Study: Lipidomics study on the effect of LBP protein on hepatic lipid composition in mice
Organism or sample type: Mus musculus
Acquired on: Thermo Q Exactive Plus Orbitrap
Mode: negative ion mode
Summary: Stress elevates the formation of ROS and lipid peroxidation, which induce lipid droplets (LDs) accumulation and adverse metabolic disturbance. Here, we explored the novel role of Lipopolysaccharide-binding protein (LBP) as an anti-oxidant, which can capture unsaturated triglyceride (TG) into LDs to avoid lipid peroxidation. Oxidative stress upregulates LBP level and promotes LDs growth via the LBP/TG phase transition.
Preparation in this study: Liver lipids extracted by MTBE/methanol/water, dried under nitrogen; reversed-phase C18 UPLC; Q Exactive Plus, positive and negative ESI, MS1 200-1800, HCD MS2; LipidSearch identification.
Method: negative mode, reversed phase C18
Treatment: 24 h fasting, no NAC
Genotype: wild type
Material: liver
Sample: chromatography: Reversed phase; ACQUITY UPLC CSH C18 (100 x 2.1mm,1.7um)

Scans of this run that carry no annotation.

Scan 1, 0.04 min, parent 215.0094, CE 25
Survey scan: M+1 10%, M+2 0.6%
strong (>30%): 215.009
weak (<5%): 186.897

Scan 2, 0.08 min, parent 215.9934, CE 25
strong (>30%): 215.993
medium (5-30%): 125.872 157.862
weak (<5%): 122.893 144.008 170.870

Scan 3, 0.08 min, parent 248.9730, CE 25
strong (>30%): 248.973
weak (<5%): 112.984 204.898

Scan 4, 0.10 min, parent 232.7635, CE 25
strong (>30%): 132.867 134.864 232.763
medium (5-30%): 100.925 116.920 159.065 188.942
weak (<5%): 97.065 113.023 228.833

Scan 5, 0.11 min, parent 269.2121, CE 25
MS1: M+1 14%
strong (>30%): 269.212
weak (<5%): 225.223

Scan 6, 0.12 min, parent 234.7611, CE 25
strong (>30%): 134.864 136.862 234.761
medium (5-30%): 132.867
weak (<5%): 190.842 224.801

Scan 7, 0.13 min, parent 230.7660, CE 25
strong (>30%): 132.867 230.766
medium (5-30%): 184.950

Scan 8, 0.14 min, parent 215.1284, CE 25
strong (>30%): 125.872 157.862 215.127

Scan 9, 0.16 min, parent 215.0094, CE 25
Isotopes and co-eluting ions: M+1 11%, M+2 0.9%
strong (>30%): 215.009
weak (<5%): 214.960 214.970 215.048 215.059 215.127

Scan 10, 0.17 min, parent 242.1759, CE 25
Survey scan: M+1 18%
strong (>30%): 143.909 242.175
medium (5-30%): 124.890 125.898 144.904 151.176 174.955 225.149 230.293

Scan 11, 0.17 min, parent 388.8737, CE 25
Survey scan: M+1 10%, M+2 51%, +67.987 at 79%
strong (>30%): 174.956
medium (5-30%): 91.996 197.233 295.326

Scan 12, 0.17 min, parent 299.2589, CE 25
strong (>30%): 299.258
medium (5-30%): 180.897 208.839 219.762 229.765 252.997 271.005

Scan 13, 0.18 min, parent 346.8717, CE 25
strong (>30%): 248.973 346.871
medium (5-30%): 92.077 275.244

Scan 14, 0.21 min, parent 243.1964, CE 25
strong (>30%): 174.955 243.197
medium (5-30%): 122.893 146.960 225.150

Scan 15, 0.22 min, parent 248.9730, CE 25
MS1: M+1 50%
strong (>30%): 248.973
weak (<5%): 112.985 204.897

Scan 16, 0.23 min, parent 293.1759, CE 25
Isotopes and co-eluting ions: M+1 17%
strong (>30%): 221.154 236.105 293.177
medium (5-30%): 136.978 193.159 220.146 228.214

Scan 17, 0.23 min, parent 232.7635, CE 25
strong (>30%): 132.867 134.864 232.764
medium (5-30%): 116.919 159.065 188.942
weak (<5%): 97.065 100.925

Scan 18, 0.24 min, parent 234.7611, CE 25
strong (>30%): 134.864 136.862 234.761
medium (5-30%): 132.867
weak (<5%): 191.070

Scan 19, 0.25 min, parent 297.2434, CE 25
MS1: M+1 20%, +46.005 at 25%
strong (>30%): 297.243
weak (<5%): 294.314

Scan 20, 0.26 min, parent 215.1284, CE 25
strong (>30%): 125.872 157.862 215.128

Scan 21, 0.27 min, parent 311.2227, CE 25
strong (>30%): 174.956 311.225
medium (5-30%): 180.900 293.213

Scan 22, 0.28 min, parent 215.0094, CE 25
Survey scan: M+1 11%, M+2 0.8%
strong (>30%): 215.009
weak (<5%): 214.970 215.048 215.059 215.128

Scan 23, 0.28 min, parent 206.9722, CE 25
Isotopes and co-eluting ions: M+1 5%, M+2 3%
strong (>30%): 162.982 206.972
medium (5-30%): 118.992

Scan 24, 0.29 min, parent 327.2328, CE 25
strong (>30%): 136.908 146.938 180.898 190.928 283.241
medium (5-30%): 102.948 231.122 249.840 271.340 294.221 299.354

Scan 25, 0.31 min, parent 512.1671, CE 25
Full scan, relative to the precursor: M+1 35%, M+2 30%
strong (>30%): 128.003 231.074 244.113 279.273 301.219 330.976 436.157 453.994 461.246 466.160

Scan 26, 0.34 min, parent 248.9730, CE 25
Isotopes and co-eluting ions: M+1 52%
strong (>30%): 248.973
weak (<5%): 112.985

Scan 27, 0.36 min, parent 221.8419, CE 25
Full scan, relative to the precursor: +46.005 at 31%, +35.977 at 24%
strong (>30%): 221.842
medium (5-30%): 150.122 162.839

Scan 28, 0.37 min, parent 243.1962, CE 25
strong (>30%): 146.960 174.955 199.850 243.197
medium (5-30%): 115.921 122.893 144.936 200.054 225.150

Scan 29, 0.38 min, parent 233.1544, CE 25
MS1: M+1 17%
strong (>30%): 233.154
medium (5-30%): 159.065
weak (<5%): 97.065 116.920 144.911 161.856 173.196 176.942 188.942

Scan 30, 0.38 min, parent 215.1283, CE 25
strong (>30%): 125.872 157.862 215.127

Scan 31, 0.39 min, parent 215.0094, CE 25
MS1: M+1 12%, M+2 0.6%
strong (>30%): 215.009
weak (<5%): 214.960 215.048 215.128

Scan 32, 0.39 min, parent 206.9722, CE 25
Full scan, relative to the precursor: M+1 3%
strong (>30%): 162.982 206.972
medium (5-30%): 118.992

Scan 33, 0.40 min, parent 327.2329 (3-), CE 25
strong (>30%): 97.930 115.919 143.293 146.938 148.969 158.976 159.592 190.927 222.842 269.213 283.243 645.443 859.797 913.602

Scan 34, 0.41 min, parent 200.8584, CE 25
strong (>30%): 200.858
medium (5-30%): 99.925
weak (<5%): 115.920 139.112 157.087 183.103

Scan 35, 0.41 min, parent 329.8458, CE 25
strong (>30%): 225.798 243.808
medium (5-30%): 99.926 116.844 184.818 292.365

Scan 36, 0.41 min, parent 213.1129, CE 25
strong (>30%): 118.923
medium (5-30%): 169.122 213.112
weak (<5%): 99.924 112.984 119.923 169.087

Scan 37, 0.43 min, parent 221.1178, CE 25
strong (>30%): 152.047 177.034 177.091 216.846 221.118
medium (5-30%): 215.846

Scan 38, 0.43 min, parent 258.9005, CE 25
strong (>30%): 200.858
medium (5-30%): 99.925

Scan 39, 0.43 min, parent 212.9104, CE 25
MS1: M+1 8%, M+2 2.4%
strong (>30%): 118.923 212.910
medium (5-30%): 169.123
weak (<5%): 110.938 151.112

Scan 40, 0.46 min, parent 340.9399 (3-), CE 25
strong (>30%): 115.920 158.975 222.840
medium (5-30%): 75.007 87.663 98.276 99.925 144.909 221.226 283.262 297.242 444.941 448.714 678.476

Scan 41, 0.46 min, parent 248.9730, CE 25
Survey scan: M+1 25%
strong (>30%): 248.973
weak (<5%): 112.984

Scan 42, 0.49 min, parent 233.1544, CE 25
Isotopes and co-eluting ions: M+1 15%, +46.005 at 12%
strong (>30%): 233.154
medium (5-30%): 159.065
weak (<5%): 76.027 116.920 176.942 189.053 203.991

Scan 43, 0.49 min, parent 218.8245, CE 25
strong (>30%): 83.049 145.049 218.824
medium (5-30%): 173.843 175.112

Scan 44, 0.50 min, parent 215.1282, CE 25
strong (>30%): 215.009
weak (<5%): 214.960 214.971 215.048 215.058 215.128

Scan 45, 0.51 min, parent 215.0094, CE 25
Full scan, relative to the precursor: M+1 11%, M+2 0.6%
strong (>30%): 215.009
weak (<5%): 214.961 214.970 215.048 215.058 215.128

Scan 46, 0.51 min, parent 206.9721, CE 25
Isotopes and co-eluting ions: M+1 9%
strong (>30%): 162.982 206.972
medium (5-30%): 99.925 118.992 121.028 163.040 163.112
weak (<5%): 110.950 163.076 179.940 194.167

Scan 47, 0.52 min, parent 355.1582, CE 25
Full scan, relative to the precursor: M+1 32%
strong (>30%): 355.159
medium (5-30%): 110.150 110.943 115.920 116.927 169.935 203.954 206.862

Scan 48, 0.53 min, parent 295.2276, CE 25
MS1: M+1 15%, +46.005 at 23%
strong (>30%): 295.228
medium (5-30%): 115.919 158.975 238.126

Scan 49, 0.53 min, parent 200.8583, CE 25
strong (>30%): 200.858
medium (5-30%): 99.925

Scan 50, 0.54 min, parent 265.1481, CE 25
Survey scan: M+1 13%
strong (>30%): 265.147
medium (5-30%): 251.828

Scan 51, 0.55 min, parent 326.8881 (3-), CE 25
strong (>30%): 115.920 144.922 158.974 200.858 222.841
medium (5-30%): 87.758 100.932 146.938 190.928 227.846 283.245 301.207 301.241 586.391

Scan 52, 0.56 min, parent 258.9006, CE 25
strong (>30%): 200.858
medium (5-30%): 99.925

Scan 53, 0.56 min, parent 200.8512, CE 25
strong (>30%): 99.925

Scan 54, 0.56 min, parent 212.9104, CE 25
strong (>30%): 118.923 212.910
medium (5-30%): 169.122
weak (<5%): 115.919 151.112

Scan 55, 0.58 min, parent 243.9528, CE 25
strong (>30%): 115.920 158.975 200.851
medium (5-30%): 99.924 100.932 110.944 185.863 199.850 201.866 203.874 215.846 217.900
weak (<5%): 182.919 183.856

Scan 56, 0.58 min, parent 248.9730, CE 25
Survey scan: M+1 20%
strong (>30%): 248.973
weak (<5%): 112.985

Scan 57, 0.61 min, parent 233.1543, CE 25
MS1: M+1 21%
strong (>30%): 233.154
medium (5-30%): 159.065
weak (<5%): 97.064 100.140 173.840 188.942

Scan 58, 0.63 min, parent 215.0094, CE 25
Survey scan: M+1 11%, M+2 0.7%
strong (>30%): 215.009
weak (<5%): 214.960 215.127

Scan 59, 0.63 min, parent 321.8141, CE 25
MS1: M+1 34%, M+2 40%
strong (>30%): 103.053 110.951 162.838 168.068 180.989 227.796

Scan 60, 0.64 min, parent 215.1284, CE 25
strong (>30%): 215.009
weak (<5%): 214.961 214.970 215.048 215.059 215.128
